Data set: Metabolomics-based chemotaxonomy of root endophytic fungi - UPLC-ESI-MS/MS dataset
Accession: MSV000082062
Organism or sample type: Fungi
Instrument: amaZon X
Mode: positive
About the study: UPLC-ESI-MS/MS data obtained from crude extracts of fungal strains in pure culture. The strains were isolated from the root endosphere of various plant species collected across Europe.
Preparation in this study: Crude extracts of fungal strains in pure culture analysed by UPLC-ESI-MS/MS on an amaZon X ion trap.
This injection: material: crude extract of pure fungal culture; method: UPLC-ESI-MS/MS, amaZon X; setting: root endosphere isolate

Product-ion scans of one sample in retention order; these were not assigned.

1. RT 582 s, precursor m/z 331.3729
211.155 4
225.144 3
227.210 9
228.143 3
253.153 3
257.143 3
267.179 20
268.142 5
277.148 5
285.184 2
295.155 13
296.170 4
313.149 100
314.159 18

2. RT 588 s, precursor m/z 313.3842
159.093 14
171.103 15
211.109 17
213.129 16
227.146 39
228.149 35
229.126 12
231.115 13
253.167 28
257.138 26
267.144 100
268.173 15
277.165 20
295.147 63

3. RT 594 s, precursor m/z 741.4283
233.049 2
410.104 2
411.121 7
412.156 3
429.147 3
493.041 6
659.082 34
660.041 21
662.290 3
676.054 3
677.040 100
678.034 23
699.238 5
721.417 2

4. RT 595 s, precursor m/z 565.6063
277.018 3
441.073 2
485.168 2
513.057 10
529.099 8
529.970 3
531.071 80
546.191 5
547.075 100
548.048 31
549.077 67

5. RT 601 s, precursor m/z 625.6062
277.171 23
295.204 18
313.210 37
314.182 15
349.134 82
350.108 18
393.144 23
419.162 100
420.169 19
469.142 41
536.324 18
606.351 17
607.332 37
608.356 25

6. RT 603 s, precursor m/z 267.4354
155.068 6
157.127 5
169.052 11
171.055 13
173.113 18
183.040 7
185.101 6
197.090 34
199.176 6
211.100 100
212.090 8
225.155 57
226.113 6
239.218 11

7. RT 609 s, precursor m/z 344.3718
102.087 22
186.233 100
187.235 22
225.113 10
240.240 21
297.095 10
298.281 12
300.350 23
302.211 10
324.204 13
325.120 36
326.205 27
327.153 17
342.378 32

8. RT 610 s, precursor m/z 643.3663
288.091 17
306.078 16
311.074 5
425.134 5
482.252 7
494.278 7
598.330 5
599.286 28
600.285 11
623.429 5
624.124 6
625.225 100
626.261 37
627.291 9

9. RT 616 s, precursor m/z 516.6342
187.105 7
228.138 18
260.144 30
282.282 12
300.281 8
308.285 8
326.316 20
344.180 10
466.402 9
484.381 100
485.373 36
486.364 6
498.382 31
499.397 8

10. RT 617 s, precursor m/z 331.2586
211.114 4
225.129 6
227.129 12
228.240 3
229.145 3
245.074 3
267.178 19
277.185 6
285.148 5
295.139 17
311.148 4
312.191 3
313.176 100
314.147 8

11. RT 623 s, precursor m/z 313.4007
197.092 11
211.121 20
213.125 13
225.131 13
227.142 57
228.161 32
243.075 16
253.157 27
257.129 13
267.182 100
268.187 27
277.125 21
295.158 52
296.239 17

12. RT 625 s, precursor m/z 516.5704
228.166 22
260.198 27
300.190 22
384.034 20
386.114 37
466.281 21
473.982 29
479.366 20
484.390 100
485.410 27
497.392 48
498.305 47
499.168 47
500.344 20

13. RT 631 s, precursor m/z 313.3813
187.171 17
211.144 18
213.161 16
227.157 67
228.146 35
229.152 15
231.144 14
253.141 34
257.118 18
267.155 100
268.132 22
277.126 17
295.176 63
296.254 33

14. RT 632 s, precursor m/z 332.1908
225.142 2
227.140 16
228.180 5
239.119 2
240.268 50
241.189 5
267.167 12
268.198 3
295.214 12
296.188 2
312.193 6
313.168 100
314.132 20
315.244 2

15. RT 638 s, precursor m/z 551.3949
409.097 2
515.127 12
516.108 3
533.070 100
534.052 30
535.069 7

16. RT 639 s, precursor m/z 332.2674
227.145 11
228.110 3
240.284 11
245.156 4
253.105 3
254.105 2
267.182 14
277.208 4
285.205 3
295.186 13
296.170 2
312.155 2
313.173 100
314.168 19

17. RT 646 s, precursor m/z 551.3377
343.143 3
344.142 7
345.215 3
393.116 10
394.172 20
395.090 7
425.109 16
426.054 19
515.141 10
516.078 5
532.117 28
533.082 100
534.074 41
535.101 5

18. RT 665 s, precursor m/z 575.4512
239.062 2
411.263 2
451.294 2
455.308 100
456.312 25
457.423 4
471.222 2
495.273 18
496.262 3

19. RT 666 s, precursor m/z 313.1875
171.100 15
197.121 15
199.099 11
211.129 25
213.136 14
225.172 14
227.116 53
228.152 30
231.094 16
253.129 35
257.092 23
267.164 100
277.147 13
295.167 53

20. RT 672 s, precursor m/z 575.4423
324.995 14
343.003 9
405.208 10
419.054 33
420.106 9
455.279 100
456.339 31
481.017 25
495.356 20
499.057 55
500.018 12
529.356 9
530.358 21
541.303 9

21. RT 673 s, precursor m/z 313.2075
159.132 15
171.124 14
173.132 15
211.134 16
213.116 18
225.093 13
227.137 61
228.160 34
231.087 15
253.136 30
257.082 14
267.151 100
277.144 23
295.102 56

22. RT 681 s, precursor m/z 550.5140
236.045 100
237.023 17
238.025 11
294.047 14
343.124 11
377.329 19
393.151 16
465.203 18
491.110 9
531.035 43
532.112 12
533.174 63
534.080 12
543.131 10

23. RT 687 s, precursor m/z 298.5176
120.104 40
169.022 24
186.084 24
201.211 31
225.243 30
231.084 38
243.240 61
256.085 25
261.229 32
263.209 25
271.144 62
279.232 99
280.091 100
288.211 34

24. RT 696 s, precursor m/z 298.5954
135.068 31
193.205 32
212.084 31
237.241 45
241.064 56
245.214 42
252.084 32
253.053 53
261.110 32
263.164 37
279.231 61
280.215 100
281.023 66
281.223 58

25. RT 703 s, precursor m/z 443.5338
245.165 8
261.079 45
311.275 100
325.318 25
345.164 8
384.129 9
397.314 11
399.695 9
406.257 8
407.217 13
409.239 8
422.952 9
424.313 10
425.273 23

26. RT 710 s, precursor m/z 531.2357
283.195 9
349.091 10
399.189 8
411.296 100
412.281 10
433.012 30
451.265 22
452.299 9
471.228 9
486.248 11
511.376 64
512.295 32
513.257 25
514.188 13

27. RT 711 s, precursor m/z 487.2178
305.129 100
313.176 36
407.180 65
409.083 31
421.393 34
426.428 45
431.222 49
441.393 38
442.315 39
467.162 54
467.430 47
468.186 67
469.199 90
471.188 36

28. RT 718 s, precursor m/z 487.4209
305.155 23
327.199 17
353.270 17
356.117 19
407.316 23
426.365 57
427.090 21
427.334 49
443.138 17
467.353 30
468.328 100
469.285 42
470.304 29
470.548 18

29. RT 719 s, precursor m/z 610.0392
314.169 24
330.057 20
332.147 100
333.157 30
377.331 21
548.081 24
569.290 23
578.430 58
580.346 70
590.271 34
590.579 26
591.222 56
592.476 68
593.190 31

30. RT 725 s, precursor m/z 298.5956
115.991 35
126.084 37
133.080 31
150.993 31
166.927 29
179.053 32
241.094 65
251.084 47
263.304 55
269.022 35
273.772 41
279.091 39
280.086 100
281.024 30

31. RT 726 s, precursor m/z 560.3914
349.274 11
381.288 25
383.256 17
391.253 50
392.250 17
393.243 18
399.264 13
401.297 15
409.284 45
427.291 100
428.254 29
516.274 18
542.276 61
543.283 28

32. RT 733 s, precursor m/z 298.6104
125.053 100
126.929 60
135.116 34
147.033 79
211.022 82
219.240 39
238.833 53
247.867 65
253.272 43
264.959 43
279.192 78
280.074 90
280.345 48
296.115 36

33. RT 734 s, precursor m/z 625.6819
241.170 11
259.131 24
267.216 11
277.163 100
278.171 17
295.113 27
313.223 34
589.342 24
590.189 8
606.371 8
606.967 12
607.307 78
608.370 22
609.372 26

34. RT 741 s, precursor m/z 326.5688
105.060 4
133.112 4
134.038 6
169.182 4
171.085 5
186.228 100
197.093 6
207.052 4
211.053 11
244.034 4
297.113 6
299.057 5
309.219 4
310.053 4

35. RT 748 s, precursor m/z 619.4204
437.182 6
438.226 2
485.146 11
486.206 4
499.321 11
500.320 4
514.992 2
539.183 2
601.230 100
602.236 40
603.272 12

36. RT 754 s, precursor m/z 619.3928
335.186 9
437.157 11
499.311 82
499.419 10
500.291 19
539.333 11
560.355 12
572.394 15
573.335 7
573.933 12
575.232 10
601.222 100
602.286 31
603.129 14

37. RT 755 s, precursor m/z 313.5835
125.163 14
173.138 15
199.063 21
211.171 38
225.061 17
227.143 30
228.169 46
231.095 21
239.210 21
253.158 37
257.269 71
267.130 100
277.195 19
295.174 64

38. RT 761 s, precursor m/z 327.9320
117.092 32
129.063 45
131.086 25
143.070 35
145.114 36
146.137 17
157.056 38
159.160 17
171.064 38
185.119 80
186.222 100
187.214 19
199.088 42
299.155 58

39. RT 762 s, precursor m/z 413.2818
273.005 14
301.156 21
309.241 22
323.086 12
342.085 13
371.047 12
375.276 13
383.251 32
393.250 100
394.414 78
395.044 30
395.386 31
396.357 18
410.893 16

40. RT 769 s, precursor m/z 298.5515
121.114 100
151.020 52
169.115 49
173.055 78
179.991 55
197.900 91
199.927 50
209.147 46
215.084 48
229.090 86
268.272 43
272.053 64
280.094 67
281.223 55

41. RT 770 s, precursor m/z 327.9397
115.092 7
120.112 5
129.060 11
141.079 5
145.149 8
159.134 5
185.088 15
186.201 100
199.151 11
299.178 16
309.179 5
310.375 10
311.243 52
326.393 8

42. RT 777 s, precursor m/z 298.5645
107.053 48
113.896 12
145.115 69
157.042 27
176.929 100
179.991 50
185.080 7
186.960 42
212.994 16
224.979 3
243.116 40
268.300 4
279.187 46

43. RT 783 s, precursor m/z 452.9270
172.178 7
184.188 7
295.127 9
309.154 21
310.334 8
312.386 100
313.349 26
325.120 16
410.212 6
410.935 7
411.152 17
413.184 19
432.120 9
435.218 5

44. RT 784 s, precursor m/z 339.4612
167.124 5
185.104 6
213.172 10
223.199 6
227.137 10
237.168 8
241.156 11
251.204 8
255.088 10
283.155 8
303.299 36
304.323 7
321.267 100
322.263 24

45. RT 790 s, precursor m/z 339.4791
171.088 16
174.939 9
185.113 9
207.134 10
213.080 9
227.008 10
241.176 8
255.195 6
277.147 9
297.113 12
303.336 32
304.245 13
321.280 100
322.249 17

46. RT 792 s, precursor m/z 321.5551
109.100 17
111.032 19
151.084 11
177.222 12
221.107 23
234.147 10
240.147 12
247.241 11
290.057 16
299.679 12
302.933 11
303.280 100
304.359 14
305.052 14

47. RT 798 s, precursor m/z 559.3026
295.263 4
353.185 4
439.311 100
440.283 19
455.279 8
456.430 4
479.297 25
480.208 4
525.286 5
539.448 8
540.338 7
541.245 9
542.430 6
543.318 5

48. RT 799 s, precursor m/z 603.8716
265.076 2
439.331 2
483.392 100
484.399 29
485.359 4
499.374 3
523.312 16
523.512 2
524.329 6
558.384 2
584.401 5

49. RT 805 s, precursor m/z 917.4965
425.149 10
457.164 14
477.107 13
506.116 10
521.130 19
539.096 58
581.169 10
609.071 10
611.095 15
627.125 22
628.140 9
795.206 20
899.241 100
900.229 36

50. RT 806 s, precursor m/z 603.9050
265.159 11
386.182 11
389.254 11
475.289 13
483.346 100
484.378 29
523.436 27
557.060 16
563.072 32
584.422 31
584.993 11
585.284 14
586.520 10
595.993 15

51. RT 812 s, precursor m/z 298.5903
131.021 87
185.041 27
186.006 53
188.897 57
199.045 40
215.056 40
229.022 100
254.053 26
255.928 36
268.263 75
270.258 35
280.022 48
280.279 36
281.147 61

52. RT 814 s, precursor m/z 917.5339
457.086 21
477.144 19
478.173 12
521.122 15
539.133 76
540.080 15
609.163 12
611.102 22
627.118 18
643.136 13
645.081 15
795.225 15
899.266 100
900.167 52

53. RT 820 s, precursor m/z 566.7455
341.301 71
342.298 19
359.244 9
385.747 7
386.226 9
387.243 100
387.735 42
388.226 47
388.732 12
389.170 4
415.149 4
491.303 5
507.308 8
509.146 6

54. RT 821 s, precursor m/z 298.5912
130.116 25
165.022 28
166.897 37
171.116 34
181.178 31
210.148 34
215.240 28
254.303 38
264.241 77
265.306 32
279.212 100
282.273 30
285.179 35
294.209 58

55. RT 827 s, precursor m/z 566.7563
327.251 10
341.334 16
387.167 12
387.706 8
388.180 10
395.145 8
435.226 14
519.302 8
547.328 7
548.476 16
549.078 14
550.431 12
550.769 9
551.321 100

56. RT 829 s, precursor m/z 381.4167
171.053 55
241.304 89
256.084 55
283.206 53
297.104 69
305.272 47
322.272 75
339.175 100
345.428 42
362.248 77
362.678 44
363.323 67
364.293 44
378.772 50

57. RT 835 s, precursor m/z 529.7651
359.180 8
360.361 100
361.389 31
388.391 11
399.222 9
411.166 7
417.216 6
482.363 8
483.248 15
484.134 6
485.214 13
510.242 7
511.329 15
512.357 8

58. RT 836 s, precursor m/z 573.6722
259.213 14
276.251 25
280.212 28
393.152 13
411.333 12
455.240 11
510.491 12
526.573 11
529.344 12
538.427 53
539.460 16
555.304 11
556.474 100
557.529 34

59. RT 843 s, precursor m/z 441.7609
169.010 29
261.007 48
315.069 35
337.148 65
341.224 38
345.281 37
353.223 42
381.303 26
383.199 26
397.258 33
422.397 49
423.295 100
424.332 50
425.228 28

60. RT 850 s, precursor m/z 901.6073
357.101 16
490.119 17
523.127 89
524.134 26
567.169 67
568.186 19
595.109 40
611.116 100
612.101 39
627.126 16
629.120 15
779.216 19
883.195 57
884.262 40

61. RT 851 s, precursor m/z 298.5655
131.107 16
140.127 3
153.051 15
207.991 37
221.204 8
252.085 42
253.116 76
255.272 16
268.254 100
270.147 47
279.272 56

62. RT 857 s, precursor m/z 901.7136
357.102 27
427.126 14
490.070 21
523.127 77
552.101 14
567.159 79
595.042 28
611.115 100
612.130 39
627.122 27
628.142 19
629.110 42
883.294 68
884.248 26

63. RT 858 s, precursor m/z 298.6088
113.145 59
131.022 32
135.178 33
158.928 38
183.989 26
198.959 28
213.084 100
255.084 32
268.332 24
270.334 42
279.142 62
279.981 25
281.990 32
282.897 50

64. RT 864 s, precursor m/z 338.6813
121.073 8
125.086 7
135.100 14
149.074 8
151.093 6
163.159 9
177.123 12
207.087 6
240.179 7
247.186 6
303.309 100
304.255 19
321.281 86
322.239 20

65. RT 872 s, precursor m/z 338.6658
121.040 6
123.093 6
135.170 6
149.146 13
156.053 6
205.231 7
219.137 6
254.239 10
282.222 6
296.336 6
303.265 100
304.235 12
321.296 92
322.302 20

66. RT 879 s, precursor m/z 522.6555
270.262 85
271.239 12
283.080 13
298.322 100
299.308 25
313.301 15
322.092 12
433.273 13
463.226 18
477.236 12
479.436 12
491.346 14
504.296 13
505.382 30

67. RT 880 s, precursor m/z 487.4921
264.079 71
265.169 52
305.117 96
313.173 41
315.092 43
426.419 60
429.281 100
433.161 40
441.239 39
468.303 69
469.306 57
470.178 42
470.375 52
485.375 87

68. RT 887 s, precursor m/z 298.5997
102.045 39
105.052 43
185.053 84
186.136 3
210.990 79
214.146 34
250.021 41
268.855 7
281.272 43
282.303 100

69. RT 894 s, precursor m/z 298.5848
239.241 13
253.022 100
269.167 6
270.428 56

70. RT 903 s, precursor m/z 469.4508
283.077 48
326.152 21
409.092 21
413.144 26
422.286 37
423.190 21
427.168 25
449.355 41
451.314 100
452.105 36
452.338 34
453.182 22
467.128 63
467.471 31

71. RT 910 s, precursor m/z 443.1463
160.071 41
175.128 42
261.005 100
285.078 41
306.762 52
311.236 70
315.107 44
363.035 49
385.224 78
386.263 55
399.296 66
424.132 41
425.274 59
426.353 42

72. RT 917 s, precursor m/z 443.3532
231.123 28
243.113 26
247.140 100
261.121 34
271.150 30
274.983 39
381.197 25
385.328 74
397.231 33
399.166 37
424.394 25
425.232 31
427.244 41
441.270 35

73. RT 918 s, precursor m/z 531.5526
272.995 24
314.185 23
349.147 100
350.097 23
427.151 25
473.239 34
474.271 25
485.282 43
487.365 26
512.356 34
513.225 32
515.395 57
516.231 25
529.401 71

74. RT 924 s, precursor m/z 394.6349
133.075 4
134.068 100
135.078 8
210.136 3
252.971 2
282.045 5
282.244 3
283.192 3
322.185 24
323.170 35
324.199 8
325.352 2
336.270 3

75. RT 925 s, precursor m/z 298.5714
101.022 33
123.070 6
185.991 84
230.022 100
245.172 5
279.272 33

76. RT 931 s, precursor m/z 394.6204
134.074 100
135.083 11
252.176 5
267.105 5
268.131 33
269.176 11
282.172 9
309.213 6
322.205 30
323.200 42
324.162 8
335.276 8
336.212 6
338.300 5

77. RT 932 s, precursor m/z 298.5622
159.145 5
169.116 17
199.146 8
226.209 10
237.147 27
238.960 48
239.291 4
252.772 10
253.210 36
255.084 58
256.238 100
263.241 77
270.262 28
279.178 19

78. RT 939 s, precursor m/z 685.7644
333.179 100
429.057 30
511.366 30
613.397 32
615.397 37
622.305 46
625.366 33
626.240 36
628.897 50
639.428 44
640.352 68
640.623 42
664.120 61
667.491 46

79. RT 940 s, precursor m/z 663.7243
495.270 20
496.233 18
497.256 3
551.282 82
552.259 32
553.182 2
553.422 2
607.308 100
607.691 2
608.265 31
608.392 4

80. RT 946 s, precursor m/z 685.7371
238.115 25
329.116 23
345.070 25
393.954 28
429.006 28
429.313 100
467.183 28
515.249 23
533.116 22
616.335 22
625.428 25
640.230 61
677.631 25
683.295 22

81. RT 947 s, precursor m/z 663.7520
336.091 8
449.224 4
495.249 18
496.247 19
497.297 3
543.334 3
549.255 11
550.184 4
551.228 83
552.261 28
553.293 4
607.301 100
608.307 31
609.329 4

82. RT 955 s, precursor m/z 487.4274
261.086 27
264.151 99
305.115 100
315.129 56
319.064 31
375.178 25
429.350 98
441.370 49
442.288 23
466.784 29
467.153 23
468.264 37
471.208 76
485.389 96

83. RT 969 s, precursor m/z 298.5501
210.928 11
242.111 5
268.259 45
279.897 100
281.116 24

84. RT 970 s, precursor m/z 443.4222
226.899 39
261.092 81
311.246 55
314.979 44
343.115 40
367.327 45
385.200 71
388.300 45
397.171 53
399.161 47
424.343 57
425.253 67
426.262 55
441.327 100

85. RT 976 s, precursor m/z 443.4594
185.052 22
214.147 34
217.201 22
261.106 100
311.274 44
329.300 26
368.175 19
385.015 21
385.267 63
387.211 44
398.969 31
400.254 33
425.336 51
427.286 47

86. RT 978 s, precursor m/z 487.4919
165.027 26
264.129 44
305.208 66
315.087 19
412.241 18
429.286 100
441.202 27
443.308 31
446.172 25
468.188 60
469.287 29
471.219 45
485.230 50
485.464 22

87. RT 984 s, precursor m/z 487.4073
214.984 31
301.366 25
303.121 26
304.999 100
306.169 30
315.222 30
372.329 29
426.324 44
429.261 98
441.165 52
469.324 29
470.131 29
471.216 56
485.329 95

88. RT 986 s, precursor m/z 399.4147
143.023 11
147.056 11
199.031 21
217.070 23
281.211 12
296.227 11
299.113 100
311.328 40
341.208 28
355.213 11
379.227 11
381.099 15
382.289 15
397.205 23

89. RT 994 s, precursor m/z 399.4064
147.093 25
198.955 60
243.224 25
281.086 21
283.180 19
296.302 65
299.164 100
311.294 51
339.236 23
379.218 39
380.230 22
381.208 19
387.772 19
397.330 24

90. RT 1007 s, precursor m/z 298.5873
180.053 39
199.897 26
200.217 7
239.147 30
251.072 3
251.809 100
252.897 30
254.990 41
268.258 48
278.141 6
280.147 18
281.178 50
282.272 59

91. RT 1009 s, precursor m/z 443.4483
261.065 100
287.261 19
311.295 34
357.189 23
383.276 30
385.230 40
386.250 43
398.981 27
409.304 28
411.288 20
424.333 44
425.251 32
426.316 19
427.314 21
